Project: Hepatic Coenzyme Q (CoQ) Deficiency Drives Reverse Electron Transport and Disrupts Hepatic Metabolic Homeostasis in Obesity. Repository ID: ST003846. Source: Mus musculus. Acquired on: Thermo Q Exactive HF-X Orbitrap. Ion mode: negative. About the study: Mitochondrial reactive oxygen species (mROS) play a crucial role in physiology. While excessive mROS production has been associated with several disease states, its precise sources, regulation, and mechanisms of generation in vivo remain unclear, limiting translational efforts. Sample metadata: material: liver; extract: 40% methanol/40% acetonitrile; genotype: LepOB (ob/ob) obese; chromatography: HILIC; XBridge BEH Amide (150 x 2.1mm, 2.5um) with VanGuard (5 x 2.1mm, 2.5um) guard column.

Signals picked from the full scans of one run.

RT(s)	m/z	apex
22	172.958	5.1e5
22	156.913	2.6e5
60	232.764	3.4e5
60	230.767	2.2e5
63	194.906	2.6e5
64	116.929	5.7e5
66	349.242	1.2e6
66	865.506	4.6e5
67	293.180	8.5e6
67	321.211	1.7e6
67	281.125	5.3e5
67	649.506	5.0e5
67	699.523	4.6e5
67	165.041	3.3e5
67	267.110	2.7e5
67	675.523	2.5e5
68	265.148	6.3e7
68	415.307	2.2e6
68	413.291	1.2e6
68	651.521	8.2e5
68	461.291	5.4e5
68	221.801	3.6e5
68	223.799	3.5e5
68	361.188	3.0e5
70	434.266	1.4e6
70	374.245	1.3e6
70	640.401	9.3e5
70	677.538	3.3e5
70	225.063	3.2e5
70	301.166	2.3e5
71	230.997	8.5e5
71	321.044	7.0e5
71	279.128	6.2e5
71	309.280	6.0e5
71	653.538	4.4e5
71	239.060	4.3e5
71	155.027	3.5e5
71	679.554	3.1e5
71	347.187	2.7e5
71	377.197	2.3e5
72	281.249	3.8e7
72	327.233	5.7e6
72	283.264	3.9e6
72	303.233	2.7e6
72	305.249	1.1e6
72	890.595	4.2e5
72	307.264	3.3e5
74	255.233	1.5e7
74	279.233	1.3e7
74	864.580	2.1e6
74	302.221	1.1e6
74	134.866	5.1e5
74	838.564	4.2e5
74	267.233	3.1e5
75	253.218	9.8e6
75	277.218	3.4e6
75	762.511	3.1e6
75	764.527	1.0e6
75	840.580	9.5e5
75	788.526	8.9e5
75	842.596	8.3e5
75	892.611	4.7e5
75	736.494	2.9e5
76	816.578	1.9e6
76	227.202	1.6e6
76	766.542	9.5e5
76	738.510	7.0e5
76	790.542	5.7e5
76	868.611	5.5e5
76	845.615	4.2e5
76	740.526	3.4e5
76	714.510	2.2e5
77	199.171	5.4e5
77	297.244	2.9e5
79	554.347	1.3e6
79	582.378	1.3e6
79	293.176	8.5e5
79	480.310	6.0e5
79	452.279	4.6e5
79	580.363	2.5e5
80	157.124	4.4e5
80	114.936	4.1e5
80	235.841	2.4e5
81	217.003	1.6e7
81	146.909	8.6e6
81	174.993	9.1e5
81	147.947	7.9e5
81	374.993	6.4e5
81	180.877	4.1e5
81	201.026	4.0e5
81	116.929	3.9e5
81	220.996	3.4e5
82	103.957	4.4e5
82	159.870	3.3e5
88	178.881	1.1e7
88	299.006	7.9e5
88	267.813	5.1e5
88	182.875	4.0e5
88	121.030	2.3e5
89	89.025	6.5e5
